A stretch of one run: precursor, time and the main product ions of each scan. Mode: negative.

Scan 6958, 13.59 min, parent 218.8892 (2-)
strong (>30%): 160.842 174.990 178.993 198.982 199.000
medium (5-30%): 132.990 142.898 154.992 158.892 159.893 170.987 175.037 190.992 201.834

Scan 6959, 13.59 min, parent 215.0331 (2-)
strong (>30%): 125.872 157.863 194.988
medium (5-30%): 116.995 126.880 128.995 159.042 166.992 170.870 182.859 195.007 197.118 219.099
weak (<5%): 153.128

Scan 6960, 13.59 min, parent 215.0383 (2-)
strong (>30%): 125.872 194.987
medium (5-30%): 116.995 126.880 128.995 157.863 159.042 166.993 182.860 195.007 197.118 219.086
weak (<5%): 60.583 122.894

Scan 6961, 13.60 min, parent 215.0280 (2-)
strong (>30%): 125.872 182.859 194.987
medium (5-30%): 122.893 126.880 128.995 153.128 157.863 159.042 166.993 167.008 170.870 195.007 219.086

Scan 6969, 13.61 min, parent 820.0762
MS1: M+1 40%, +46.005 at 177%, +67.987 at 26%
strong (>30%): 218.095 218.122 820.085
medium (5-30%): 171.893

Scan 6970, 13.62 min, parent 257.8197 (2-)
strong (>30%): 219.846 221.843
weak (<5%): 257.819

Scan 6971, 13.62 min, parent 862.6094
strong (>30%): 215.752
medium (5-30%): 189.111 213.014 215.777 380.456

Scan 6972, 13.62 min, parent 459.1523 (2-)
strong (>30%): 245.091
medium (5-30%): 215.301 215.327 459.152
weak (<5%): 51.802 60.851 222.849 322.295 418.980

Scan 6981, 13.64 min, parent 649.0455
strong (>30%): 649.046
medium (5-30%): 435.024
weak (<5%): 60.938 137.147 172.129 213.014 347.014 367.020 387.029 521.015 580.048 597.815 629.041

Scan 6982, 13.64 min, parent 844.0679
strong (>30%): 90.114 94.062 115.008 115.920 168.067 186.079 381.854 571.149

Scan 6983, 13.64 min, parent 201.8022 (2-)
strong (>30%): 159.893 164.836 166.833 201.802
weak (<5%): 141.868 215.337 219.846

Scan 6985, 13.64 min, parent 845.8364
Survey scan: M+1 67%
strong (>30%): 60.933 469.844 591.160 702.589 827.821 845.827
medium (5-30%): 128.117 435.702 457.650

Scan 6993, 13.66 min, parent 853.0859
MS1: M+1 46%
strong (>30%): 853.088
medium (5-30%): 118.071 126.875 156.147 181.917 348.041 448.056

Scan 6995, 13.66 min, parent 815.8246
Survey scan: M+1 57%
strong (>30%): 215.952 215.978 815.834
medium (5-30%): 74.105 153.951 156.027 408.799

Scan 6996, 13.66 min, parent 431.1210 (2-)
strong (>30%): 173.058 199.038 231.075
medium (5-30%): 60.644 217.492 350.987 370.995 390.993 410.997 431.118
weak (<5%): 62.581 171.057 231.009 312.114

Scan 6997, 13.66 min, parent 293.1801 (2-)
strong (>30%): 96.959 293.180
medium (5-30%): 217.474 252.988 272.998
weak (<5%): 60.643 92.995 103.919 162.838 217.499 233.004 242.988 244.984 249.185

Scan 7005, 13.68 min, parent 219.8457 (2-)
strong (>30%): 219.846
medium (5-30%): 160.842
weak (<5%): 129.866 143.898 158.885 159.894 160.892 161.857 184.876 187.889 201.835 201.879 202.887 218.145

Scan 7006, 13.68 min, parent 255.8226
strong (>30%): 219.846
weak (<5%): 217.850

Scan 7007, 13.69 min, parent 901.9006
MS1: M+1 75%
strong (>30%): 217.020 843.871
medium (5-30%): 63.960 146.083 216.995 240.053

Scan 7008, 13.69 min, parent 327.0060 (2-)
strong (>30%): 327.006
medium (5-30%): 217.398 286.991 306.999
weak (<5%): 59.013 60.648 101.682 199.851 217.372 234.302 240.990 247.000 301.703 309.244

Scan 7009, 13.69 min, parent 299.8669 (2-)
strong (>30%): 221.842 261.893 263.890
medium (5-30%): 68.994 112.985 217.366 217.392 219.846 246.868 248.866 260.884 262.882
weak (<5%): 187.942 242.919

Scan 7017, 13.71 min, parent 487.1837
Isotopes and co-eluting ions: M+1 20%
strong (>30%): 73.040 259.107 487.184
medium (5-30%): 60.939 85.040 173.058
weak (<5%): 169.971 254.051 339.788 342.999 426.982 466.995

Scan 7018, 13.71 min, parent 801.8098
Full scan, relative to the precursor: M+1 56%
strong (>30%): 219.083 801.812
medium (5-30%): 69.951 341.918 353.160 353.774 394.723 573.575 619.243 696.392

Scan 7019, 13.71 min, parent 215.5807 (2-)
strong (>30%): 125.873
medium (5-30%): 126.880 157.863 166.993 182.859 194.988 219.092
weak (<5%): 61.987 122.893 128.995 153.128 159.042 170.871 197.118

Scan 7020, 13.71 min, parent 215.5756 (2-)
strong (>30%): 125.872 157.863
medium (5-30%): 126.880 166.992 182.861 194.987
weak (<5%): 60.758 116.995 122.894 128.995 153.128 159.043 170.871 195.006

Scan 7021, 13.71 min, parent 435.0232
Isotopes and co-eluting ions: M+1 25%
strong (>30%): 435.023
weak (<5%): 215.905 215.932 233.006 307.000 327.005 347.012 354.983 384.062 395.008 415.022

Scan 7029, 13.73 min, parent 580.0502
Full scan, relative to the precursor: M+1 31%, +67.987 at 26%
strong (>30%): 580.050
medium (5-30%): 367.036
weak (<5%): 60.935 60.938 75.086 79.016 80.947 178.781 254.008 256.911 471.017 491.042 559.036 560.043

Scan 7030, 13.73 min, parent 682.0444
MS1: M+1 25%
strong (>30%): 213.015 453.034 682.042
medium (5-30%): 143.011 219.091 650.055
weak (<5%): 389.020 453.106

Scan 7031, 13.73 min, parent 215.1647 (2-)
strong (>30%): 125.873 157.863
medium (5-30%): 126.880 128.995 159.042 166.993 170.871 182.860 194.987 195.007 219.109
weak (<5%): 153.128 215.166 219.083

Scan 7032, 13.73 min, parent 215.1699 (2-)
strong (>30%): 125.872
medium (5-30%): 126.881 128.995 157.863 166.992 182.859 194.988
weak (<5%): 60.942 122.893 153.129 159.042 186.898 195.007 197.118

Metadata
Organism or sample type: Danio rerio
Instrument: Thermo Q Exactive HF-X Orbitrap
Method: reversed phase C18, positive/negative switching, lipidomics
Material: muscle
Genotype: tango2 mutant
Time: 4 weeks
Sample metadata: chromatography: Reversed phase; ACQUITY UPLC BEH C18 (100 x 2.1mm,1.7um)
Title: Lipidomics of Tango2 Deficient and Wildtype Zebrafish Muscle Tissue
